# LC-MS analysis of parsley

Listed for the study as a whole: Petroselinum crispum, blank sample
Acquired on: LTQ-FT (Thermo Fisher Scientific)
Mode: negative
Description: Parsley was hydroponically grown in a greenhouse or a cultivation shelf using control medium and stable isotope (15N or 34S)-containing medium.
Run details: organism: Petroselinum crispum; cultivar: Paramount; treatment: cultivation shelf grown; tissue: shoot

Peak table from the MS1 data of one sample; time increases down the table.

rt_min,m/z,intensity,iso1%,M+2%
13.87,325.0410,7.6e4,-,-
13.87,443.1039,6.8e4,-,-
13.87,779.2080,6.6e4,-,-
13.87,649.1825,5.1e4,27,-
13.87,1381.8402,4.8e4,-,-
13.87,614.1790,4.8e4,-,-
13.87,615.7981,4.6e4,-,-
13.87,737.2351,4.5e4,-,-
13.87,520.4676,4.5e4,-,-
13.87,610.5696,4.4e4,-,-
13.87,847.0783,4.4e4,-,-
13.87,516.9752,4.2e4,46,-
13.87,690.9514,4.2e4,-,-
13.87,839.1695,4.2e4,-,-
13.87,789.6360,4.2e4,-,-
13.87,487.1304,4.0e4,-,-
13.87,552.7620,3.9e4,-,-
13.87,845.0864,3.3e4,-,-
13.87,483.7257,2.9e4,-,-
13.87,518.5907,2.9e4,-,-
13.87,518.0928,2.7e4,-,-
13.87,431.1406,2.5e4,-,-
13.87,1129.4247,2.4e4,-,-
13.87,837.2149,2.4e4,-,-
13.87,840.1499,2.4e4,-,-
13.87,399.0775,2.4e4,-,-
13.87,346.0556,2.3e4,-,-
13.87,502.4958,2.3e4,-,-
13.90,175.0244,1.1e5,-,-
13.90,562.9561,1.0e5,-,-
13.90,497.1144,1.0e5,24,-
13.90,517.7197,9.6e4,-,-
13.90,614.7454,8.8e4,-,-
13.90,561.1987,8.5e4,-,-
13.90,617.1202,8.4e4,-,-
13.90,431.0863,7.9e4,-,-
13.90,967.4333,7.4e4,-,-
13.90,563.8390,6.8e4,-,-
13.90,560.3241,6.6e4,-,-
13.90,1120.6249,6.5e4,-,-
13.90,748.6494,6.4e4,-,-
13.90,133.0139,6.4e4,-,-
13.90,912.2767,6.3e4,-,-
13.90,1124.1279,6.3e4,-,-
13.90,397.0620,5.7e4,-,-
13.90,810.2440,5.5e4,-,-
13.90,841.1328,5.3e4,-,-
13.90,690.9362,5.3e4,-,-
13.90,675.1617,5.1e4,-,-
13.90,1125.8886,4.6e4,-,-
13.90,481.1362,4.5e4,-,-
13.90,518.8402,4.3e4,-,-
13.90,499.0604,4.3e4,-,-
13.90,518.4662,4.2e4,65,-
13.90,552.7533,3.8e4,-,-
13.90,690.9262,3.8e4,-,-
13.90,846.0813,3.7e4,-,-
13.90,520.3421,3.4e4,56,-
13.90,367.0515,3.3e4,-,-
13.90,739.2140,3.3e4,-,-
13.90,471.0989,3.2e4,-,-
13.90,921.2423,2.9e4,-,-
13.90,519.7153,2.9e4,-,-
13.90,365.0357,2.9e4,-,-
13.90,191.0192,2.7e4,-,-
13.90,777.1929,2.7e4,-,-
13.90,611.6083,2.5e4,-,-
13.90,481.7810,2.5e4,-,-
13.90,345.4747,2.4e4,-,-
13.90,368.5063,2.2e4,-,-
13.92,926.2557,1.2e5,36,-
13.92,644.1606,1.1e5,-,-
13.92,950.2549,1.0e5,-,-
13.92,614.1591,8.6e4,-,-
13.92,653.1387,6.2e4,-,-
13.92,633.1876,4.5e4,-,-
13.92,969.1853,3.6e4,-,-
13.92,602.1869,3.5e4,-,-
13.92,647.1678,2.5e4,-,-
13.92,502.5050,2.5e4,-,-
13.92,519.5900,2.3e4,59,-
13.95,648.1921,7.2e4,23,19
13.95,440.0977,5.7e4,-,-
13.95,679.2293,3.8e4,-,-
13.95,429.1247,3.3e4,-,-
13.95,721.2037,3.2e4,-,-
13.95,789.6229,3.0e4,-,-
13.95,696.0960,2.4e4,-,-
13.95,887.2865,2.2e4,-,-
13.98,725.2347,8.3e4,23,-
13.98,767.2446,4.8e4,-,-
13.98,637.2194,3.8e4,-,-
13.98,133.0141,3.7e4,-,-
14.05,347.0019,2.8e4,-,-
14.09,364.0882,4.7e4,-,-
14.09,689.1175,2.4e4,-,-
14.12,304.9915,5.1e4,7,-
14.20,227.0773,2.9e4,9,-
14.20,225.0615,2.4e4,-,-
14.23,510.1033,4.0e4,26,-
14.27,374.9969,7.2e4,12,-
14.30,887.2515,4.0e4,44,-
14.33,649.0291,1.0e5,21,-
14.33,337.0411,7.0e4,15,-
14.33,621.0342,3.0e4,19,-
14.33,1029.1020,2.9e4,49,22
14.33,1129.2357,2.6e4,48,-
14.33,891.0117,2.3e4,-,-
14.33,991.1456,2.2e4,44,-
14.36,686.9848,3.4e4,25,-
14.36,227.0772,2.6e4,-,-
14.40,573.1670,9.7e4,20,-
14.47,445.1197,2.7e4,23,-
14.50,759.1233,2.8e4,40,-
14.50,487.1303,2.2e4,-,-
14.50,225.0615,2.1e4,-,-
14.57,517.1407,5.9e4,-,-
14.61,515.1251,7.2e4,17,3
14.61,304.9916,3.8e4,-,-
14.65,253.0928,2.5e4,-,-
14.69,362.9968,4.2e4,-,-
14.85,880.9672,3.2e4,39,23
14.85,367.0515,3.2e4,18,-
14.88,422.0056,4.3e4,-,-
14.88,993.1013,3.1e4,41,15
15.02,627.9847,3.5e4,-,-
15.05,423.0004,2.4e4,-,-
15.08,407.0045,3.1e4,-,-
15.11,254.0962,4.5e4,-,-
15.11,651.9881,3.0e4,18,18
15.11,439.0760,2.8e4,-,-
15.11,435.9580,2.4e4,-,-
15.14,628.9928,5.7e4,22,10
15.23,877.2089,2.5e4,-,-
15.53,362.9968,4.6e4,13,10
15.53,304.9913,2.2e4,-,-
15.63,254.0966,4.1e4,20,-
15.71,685.1824,2.4e4,29,-
15.74,304.9914,4.0e4,-,-
15.74,503.1616,2.4e4,25,-
15.85,476.1334,4.4e4,-,-
16.31,454.9761,3.5e4,9,-
16.42,304.9915,5.5e4,-,-
16.46,309.0460,4.6e4,-,-
17.46,253.0929,1.1e5,-,-
17.88,517.1406,4.7e4,21,3
17.96,351.0566,2.3e4,-,-
18.17,661.1823,5.9e4,26,-
19.15,387.1140,6.8e4,-,-
19.29,253.0927,1.2e5,-,-
19.50,253.0927,1.2e5,8,-
19.89,385.1348,6.1e4,-,-
20.09,653.1391,1.2e5,-,-
20.09,337.0775,1.2e5,-,-
20.09,644.1608,8.0e4,-,-
20.09,605.1935,6.5e4,-,-
20.09,662.1016,3.9e4,22,-
20.09,346.0557,3.9e4,-,-
20.09,225.0617,2.2e4,-,-
20.12,811.1992,8.6e4,27,6
20.12,805.1869,8.5e4,-,-
20.12,538.0826,7.4e4,18,-
20.12,529.1046,5.6e4,17,-
20.12,797.2201,4.4e4,-,-
20.15,854.1284,1.0e5,-,-
20.15,407.0465,9.4e4,12,-
20.15,633.1152,3.7e4,-,-
20.15,619.1358,3.1e4,-,-
20.15,203.0191,2.3e4,-,-
20.15,728.0856,2.3e4,24,-
20.19,383.0465,1.1e5,13,-
20.19,499.1301,3.8e4,18,-
20.19,487.1302,3.0e4,-,-
20.19,627.9847,2.8e4,-,-
20.22,421.0023,8.4e4,11,6
20.22,533.1357,2.9e4,19,-
20.22,435.9580,2.3e4,-,-
20.22,613.0289,2.2e4,-,-
20.26,628.9926,4.6e4,19,-
20.26,295.1032,3.4e4,11,-
20.29,436.9655,3.1e4,-,-
20.39,283.1032,6.7e4,12,-
20.68,661.1829,3.8e4,-,-
20.71,469.1561,5.8e4,20,3
20.74,473.1874,3.1e4,24,-
20.86,544.2245,4.6e4,22,5
20.89,767.2457,2.4e4,30,-
20.95,725.2351,2.3e4,33,-
21.00,514.1775,3.5e4,-,-
21.03,387.1143,5.2e4,15,-
21.03,591.2140,3.2e4,21,-
21.03,243.0640,2.3e4,-,-
21.08,843.1052,2.8e4,-,-
21.08,614.7449,2.2e4,-,-
21.11,647.2346,2.6e4,32,-
21.11,595.1878,2.4e4,41,-
21.11,964.8369,2.4e4,-,-
21.11,962.2555,2.3e4,-,-
21.13,254.0963,1.1e5,18,-
21.13,336.1299,6.3e4,15,-
